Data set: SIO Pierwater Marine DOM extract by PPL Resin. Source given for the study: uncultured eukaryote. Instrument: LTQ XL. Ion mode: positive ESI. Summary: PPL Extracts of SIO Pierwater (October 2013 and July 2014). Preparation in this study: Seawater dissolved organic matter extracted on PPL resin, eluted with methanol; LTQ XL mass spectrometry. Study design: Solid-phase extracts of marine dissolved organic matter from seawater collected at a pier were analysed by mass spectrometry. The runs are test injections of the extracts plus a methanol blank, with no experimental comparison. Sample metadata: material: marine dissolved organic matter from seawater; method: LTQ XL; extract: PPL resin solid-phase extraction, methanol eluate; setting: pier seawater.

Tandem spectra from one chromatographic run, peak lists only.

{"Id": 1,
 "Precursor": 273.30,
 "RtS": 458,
 "peakList": [[199.078, 197], [213.060, 667], [227.139, 208], [231.211, 241], [241.215, 977], [242.252, 263], [245.223, 534], [255.217, 999], [256.263, 336], [258.225, 154]]}

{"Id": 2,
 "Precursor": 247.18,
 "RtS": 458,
 "peakList": [[173.102, 126], [187.067, 497], [188.124, 130], [201.095, 158], [203.168, 406], [205.202, 207], [215.188, 889], [219.141, 768], [229.177, 999], [230.170, 194]]}

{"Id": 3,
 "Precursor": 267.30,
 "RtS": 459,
 "peakList": [[193.169, 108], [207.076, 298], [209.246, 89], [221.214, 119], [223.213, 80], [225.154, 84], [235.118, 999], [239.202, 170], [249.143, 722], [250.278, 122]]}

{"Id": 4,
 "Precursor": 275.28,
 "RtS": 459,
 "peakList": [[215.215, 322], [216.188, 163], [229.157, 176], [231.255, 171], [233.093, 133], [243.138, 999], [244.199, 184], [247.176, 390], [257.169, 831], [258.260, 419]]}

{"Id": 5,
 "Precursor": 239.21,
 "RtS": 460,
 "peakList": [[163.105, 78], [165.167, 88], [179.057, 262], [183.148, 85], [193.195, 122], [197.122, 124], [207.152, 999], [211.233, 204], [221.182, 654], [222.118, 87]]}

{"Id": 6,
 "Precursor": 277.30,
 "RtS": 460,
 "peakList": [[139.006, 83], [217.111, 306], [231.211, 87], [232.185, 105], [233.166, 102], [245.192, 999], [249.214, 281], [259.242, 524], [260.313, 130], [263.119, 134]]}

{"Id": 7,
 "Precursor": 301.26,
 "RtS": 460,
 "peakList": [[213.212, 179], [227.200, 336], [241.153, 538], [255.266, 225], [257.172, 188], [258.073, 181], [259.162, 325], [269.108, 999], [273.188, 561], [283.092, 813]]}

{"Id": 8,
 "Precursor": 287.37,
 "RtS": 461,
 "peakList": [[227.091, 668], [228.089, 321], [242.166, 320], [244.083, 411], [255.092, 999], [256.217, 819], [259.246, 504], [260.209, 355], [269.222, 807], [270.281, 712]]}

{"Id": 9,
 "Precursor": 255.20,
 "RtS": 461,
 "peakList": [[181.171, 118], [195.086, 486], [199.200, 93], [209.197, 163], [211.249, 100], [213.118, 165], [223.063, 999], [227.217, 287], [237.149, 878], [238.279, 99]]}

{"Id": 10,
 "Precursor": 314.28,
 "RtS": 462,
 "peakList": [[239.992, 286], [254.183, 677], [255.215, 531], [271.201, 294], [282.193, 876], [283.106, 612], [286.273, 418], [287.245, 352], [296.192, 999], [297.287, 607]]}

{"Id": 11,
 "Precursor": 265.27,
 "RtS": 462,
 "peakList": [[191.126, 84], [205.131, 197], [207.218, 83], [219.158, 115], [221.249, 77], [229.165, 79], [233.121, 864], [237.256, 117], [247.162, 999], [248.296, 112]]}

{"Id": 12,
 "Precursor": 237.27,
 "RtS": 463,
 "peakList": [[163.077, 133], [177.185, 383], [179.132, 117], [180.969, 116], [191.241, 108], [193.232, 118], [195.120, 162], [205.112, 999], [209.138, 288], [219.137, 976]]}

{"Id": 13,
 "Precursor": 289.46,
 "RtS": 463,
 "peakList": [[216.173, 285], [229.215, 451], [230.162, 462], [244.139, 297], [245.145, 294], [257.101, 999], [258.119, 769], [261.192, 349], [271.169, 669], [272.270, 946]]}

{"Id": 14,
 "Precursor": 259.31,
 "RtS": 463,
 "peakList": [[146.168, 203], [185.147, 147], [199.140, 416], [200.234, 147], [215.111, 147], [217.207, 176], [227.122, 786], [231.142, 557], [241.189, 655], [242.274, 999]]}

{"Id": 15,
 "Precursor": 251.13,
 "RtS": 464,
 "peakList": [[163.088, 77], [177.103, 102], [191.156, 282], [205.122, 105], [209.115, 100], [215.118, 117], [219.122, 839], [223.043, 237], [233.110, 999], [234.194, 73]]}

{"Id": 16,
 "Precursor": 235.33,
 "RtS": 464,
 "peakList": [[86.060, 753], [147.125, 73], [161.201, 135], [177.185, 73], [189.187, 147], [193.143, 193], [203.135, 999], [207.154, 347], [217.176, 919], [218.216, 126]]}

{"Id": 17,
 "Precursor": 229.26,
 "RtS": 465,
 "peakList": [[169.188, 394], [183.172, 212], [185.066, 357], [187.149, 373], [197.099, 999], [201.075, 779], [211.105, 872], [212.241, 181], [214.004, 138], [220.257, 178]]}

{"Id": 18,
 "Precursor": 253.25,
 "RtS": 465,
 "peakList": [[161.187, 113], [179.128, 104], [193.168, 227], [195.229, 85], [197.206, 84], [209.231, 87], [211.226, 131], [221.149, 999], [225.138, 234], [235.233, 571]]}

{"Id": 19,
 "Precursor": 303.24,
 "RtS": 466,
 "peakList": [[215.040, 234], [229.149, 181], [243.079, 674], [257.254, 259], [259.125, 256], [261.265, 208], [271.179, 999], [275.175, 559], [285.185, 676], [286.241, 258]]}

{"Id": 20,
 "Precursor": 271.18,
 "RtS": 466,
 "peakList": [[197.092, 238], [211.202, 564], [225.126, 203], [227.232, 147], [229.159, 349], [235.154, 141], [239.194, 999], [243.038, 535], [253.133, 962], [256.136, 136]]}

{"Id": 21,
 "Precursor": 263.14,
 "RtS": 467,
 "peakList": [[189.080, 109], [203.212, 390], [205.206, 80], [217.183, 88], [219.214, 130], [221.213, 85], [231.133, 815], [235.257, 199], [245.089, 999], [246.114, 112]]}

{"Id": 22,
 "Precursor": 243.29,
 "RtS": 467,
 "peakList": [[169.095, 173], [183.093, 477], [197.137, 175], [199.184, 204], [201.164, 336], [211.011, 769], [215.075, 999], [225.187, 706], [226.090, 131], [228.168, 141]]}

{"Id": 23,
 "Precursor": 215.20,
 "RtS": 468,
 "peakList": [[114.103, 80], [131.138, 74], [155.035, 140], [159.129, 106], [169.211, 78], [183.086, 370], [187.176, 999], [197.079, 363], [198.158, 143], [200.143, 186]]}

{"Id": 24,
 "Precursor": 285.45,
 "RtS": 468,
 "peakList": [[212.225, 282], [225.175, 616], [226.224, 344], [239.131, 314], [240.143, 285], [253.131, 999], [254.104, 839], [257.274, 554], [267.152, 976], [268.258, 917]]}

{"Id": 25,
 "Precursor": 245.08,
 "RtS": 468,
 "peakList": [[171.208, 119], [185.146, 578], [188.958, 125], [199.146, 208], [201.039, 609], [203.231, 178], [213.098, 608], [217.088, 765], [227.205, 999], [228.241, 162]]}

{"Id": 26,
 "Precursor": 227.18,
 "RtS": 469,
 "peakList": [[96.090, 185], [167.173, 204], [171.103, 140], [181.081, 252], [183.235, 180], [185.173, 484], [195.138, 548], [199.111, 999], [209.118, 707], [212.242, 208]]}

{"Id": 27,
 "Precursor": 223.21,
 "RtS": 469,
 "peakList": [[163.145, 443], [167.093, 229], [177.152, 156], [179.162, 118], [180.190, 105], [181.189, 296], [191.169, 999], [195.212, 880], [205.114, 686], [208.260, 227]]}

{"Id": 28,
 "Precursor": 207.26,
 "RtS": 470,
 "peakList": [[127.060, 66], [133.078, 174], [147.162, 314], [151.170, 92], [161.189, 165], [165.190, 241], [175.118, 999], [179.172, 535], [189.162, 882], [192.208, 166]]}

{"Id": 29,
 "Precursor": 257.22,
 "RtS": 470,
 "peakList": [[183.186, 195], [197.084, 499], [211.211, 266], [213.068, 210], [215.160, 242], [225.085, 999], [229.087, 508], [239.124, 722], [240.244, 172], [242.035, 311]]}

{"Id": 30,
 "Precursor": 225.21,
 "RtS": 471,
 "peakList": [[165.120, 406], [169.133, 327], [181.116, 156], [183.163, 291], [188.846, 182], [193.142, 696], [197.048, 999], [198.248, 144], [207.246, 822], [210.229, 369]]}

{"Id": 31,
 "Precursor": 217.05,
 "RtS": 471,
 "peakList": [[145.166, 76], [157.044, 325], [159.126, 107], [171.208, 170], [173.158, 150], [185.138, 355], [189.127, 999], [198.172, 82], [199.144, 414], [201.975, 172]]}

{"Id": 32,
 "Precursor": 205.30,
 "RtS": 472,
 "peakList": [[131.159, 157], [145.057, 681], [149.155, 223], [159.176, 309], [161.191, 248], [162.871, 347], [172.998, 999], [177.180, 918], [187.213, 760], [190.151, 280]]}

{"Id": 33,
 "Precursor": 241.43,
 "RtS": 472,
 "peakList": [[181.145, 234], [185.141, 85], [191.150, 97], [195.134, 107], [197.209, 107], [199.161, 128], [209.132, 999], [213.169, 303], [223.085, 634], [224.092, 125]]}

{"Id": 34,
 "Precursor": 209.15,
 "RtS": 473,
 "peakList": [[127.154, 309], [135.003, 271], [139.148, 167], [149.174, 431], [163.103, 94], [167.152, 298], [177.102, 999], [181.160, 573], [191.123, 433], [194.156, 215]]}

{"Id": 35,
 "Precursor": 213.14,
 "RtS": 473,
 "peakList": [[153.027, 388], [157.173, 181], [167.081, 111], [171.217, 566], [181.201, 665], [185.220, 999], [195.133, 905], [196.147, 140], [197.234, 104], [198.233, 201]]}

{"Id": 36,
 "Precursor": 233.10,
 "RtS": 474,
 "peakList": [[147.096, 370], [173.135, 373], [176.995, 161], [187.123, 155], [191.066, 264], [201.047, 999], [205.159, 627], [215.171, 810], [216.192, 155], [218.255, 150]]}

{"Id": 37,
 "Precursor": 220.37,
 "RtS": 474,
 "peakList": [[160.196, 500], [165.112, 143], [174.208, 147], [176.200, 219], [188.072, 473], [189.143, 125], [190.106, 115], [192.136, 490], [202.216, 999], [205.246, 271]]}

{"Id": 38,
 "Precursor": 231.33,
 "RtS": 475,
 "peakList": [[157.109, 199], [171.209, 449], [175.165, 263], [187.192, 211], [188.139, 279], [189.139, 416], [199.071, 863], [203.206, 999], [213.141, 879], [216.254, 313]]}

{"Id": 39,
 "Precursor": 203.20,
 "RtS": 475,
 "peakList": [[143.172, 215], [147.168, 194], [157.150, 164], [159.167, 113], [161.065, 501], [171.167, 302], [173.114, 120], [175.203, 999], [185.135, 525], [188.227, 192]]}

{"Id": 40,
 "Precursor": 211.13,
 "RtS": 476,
 "peakList": [[151.113, 340], [155.128, 224], [168.083, 110], [169.153, 336], [179.100, 590], [180.858, 176], [183.041, 999], [193.125, 629], [194.250, 211], [196.105, 759]]}

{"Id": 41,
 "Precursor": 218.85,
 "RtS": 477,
 "peakList": [[158.088, 351], [159.173, 450], [162.180, 283], [172.222, 252], [186.155, 999], [187.116, 322], [190.075, 641], [191.237, 640], [201.215, 675], [203.242, 280]]}

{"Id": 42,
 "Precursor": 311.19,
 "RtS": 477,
 "peakList": [[237.230, 238], [251.107, 317], [261.303, 93], [265.244, 143], [267.327, 107], [275.230, 79], [279.253, 999], [283.259, 174], [293.211, 427], [294.311, 82]]}

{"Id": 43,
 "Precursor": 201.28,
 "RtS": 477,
 "peakList": [[107.145, 52], [117.086, 51], [141.067, 101], [145.151, 233], [156.954, 77], [159.185, 491], [165.203, 57], [169.072, 371], [173.111, 999], [186.144, 387]]}

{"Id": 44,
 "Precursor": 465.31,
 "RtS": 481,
 "peakList": [[361.207, 78], [377.321, 84], [389.262, 87], [391.364, 185], [403.316, 141], [405.281, 295], [421.305, 285], [429.392, 92], [433.238, 999], [447.254, 645]]}

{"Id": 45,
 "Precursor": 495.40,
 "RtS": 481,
 "peakList": [[407.343, 113], [419.373, 98], [421.361, 248], [433.337, 166], [435.310, 436], [451.394, 322], [459.283, 114], [463.268, 999], [477.340, 627], [478.281, 75]]}

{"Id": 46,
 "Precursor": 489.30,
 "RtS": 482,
 "peakList": [[401.325, 97], [413.339, 136], [415.295, 248], [427.338, 167], [429.249, 357], [443.359, 107], [445.390, 421], [457.273, 999], [461.242, 154], [471.398, 799]]}

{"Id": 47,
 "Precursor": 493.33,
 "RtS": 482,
 "peakList": [[405.385, 93], [417.393, 98], [419.291, 167], [431.323, 159], [433.250, 300], [449.345, 361], [457.360, 84], [461.294, 999], [463.473, 64], [475.287, 648]]}

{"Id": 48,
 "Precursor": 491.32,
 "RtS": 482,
 "peakList": [[403.250, 90], [415.166, 80], [417.278, 121], [429.380, 116], [431.368, 288], [445.232, 75], [447.333, 343], [459.293, 999], [472.668, 120], [473.313, 576]]}

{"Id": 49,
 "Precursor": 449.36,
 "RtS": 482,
 "peakList": [[347.244, 120], [375.259, 104], [387.230, 120], [389.280, 366], [405.264, 350], [413.241, 124], [417.284, 999], [418.350, 202], [431.206, 530], [432.338, 243]]}

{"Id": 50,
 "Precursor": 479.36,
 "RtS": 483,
 "peakList": [[375.350, 90], [391.299, 100], [403.368, 82], [405.233, 209], [417.352, 126], [419.367, 371], [435.231, 348], [443.370, 107], [447.269, 999], [461.321, 705]]}

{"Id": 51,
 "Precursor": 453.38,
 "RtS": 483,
 "peakList": [[322.391, 106], [379.303, 238], [391.291, 111], [393.328, 487], [394.377, 159], [409.322, 244], [421.238, 959], [422.233, 291], [435.329, 999], [436.351, 120]]}

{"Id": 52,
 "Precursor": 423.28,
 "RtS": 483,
 "peakList": [[335.355, 62], [349.232, 100], [361.316, 78], [363.253, 230], [373.243, 77], [379.272, 195], [391.180, 999], [392.233, 60], [405.167, 608], [406.276, 57]]}

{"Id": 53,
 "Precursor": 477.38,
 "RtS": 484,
 "peakList": [[389.261, 124], [401.226, 108], [403.342, 134], [415.317, 170], [417.374, 232], [433.298, 354], [441.326, 115], [445.283, 999], [449.319, 87], [459.280, 836]]}

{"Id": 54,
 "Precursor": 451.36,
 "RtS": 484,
 "peakList": [[347.255, 110], [377.340, 378], [389.293, 187], [391.337, 413], [392.316, 100], [407.253, 373], [419.214, 999], [420.306, 178], [433.284, 875], [434.365, 184]]}

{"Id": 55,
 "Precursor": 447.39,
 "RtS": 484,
 "peakList": [[374.220, 173], [387.292, 325], [388.276, 238], [403.254, 497], [404.324, 256], [412.244, 221], [415.256, 999], [416.365, 616], [429.299, 844], [430.300, 466]]}

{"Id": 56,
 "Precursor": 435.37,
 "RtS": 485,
 "peakList": [[361.278, 132], [373.384, 124], [375.302, 212], [376.327, 170], [391.259, 305], [392.209, 113], [403.214, 999], [404.274, 298], [417.245, 611], [418.333, 271]]}

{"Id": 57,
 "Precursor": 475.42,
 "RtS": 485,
 "peakList": [[362.397, 215], [387.332, 78], [401.249, 125], [413.283, 143], [415.397, 152], [431.302, 342], [439.329, 94], [443.262, 766], [457.382, 999], [458.373, 127]]}

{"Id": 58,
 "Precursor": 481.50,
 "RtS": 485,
 "peakList": [[377.360, 90], [393.146, 90], [407.258, 169], [419.284, 133], [421.334, 368], [437.221, 296], [449.306, 999], [450.296, 98], [463.307, 575], [464.261, 88]]}

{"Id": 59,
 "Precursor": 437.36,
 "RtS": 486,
 "peakList": [[363.365, 215], [375.349, 132], [377.288, 332], [378.324, 176], [393.374, 266], [394.369, 159], [405.177, 999], [406.316, 471], [419.241, 716], [420.284, 470]]}

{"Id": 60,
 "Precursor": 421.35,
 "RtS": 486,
 "peakList": [[333.216, 123], [347.304, 161], [359.307, 128], [361.334, 312], [362.328, 133], [377.297, 276], [389.215, 999], [390.302, 485], [403.255, 798], [404.254, 323]]}
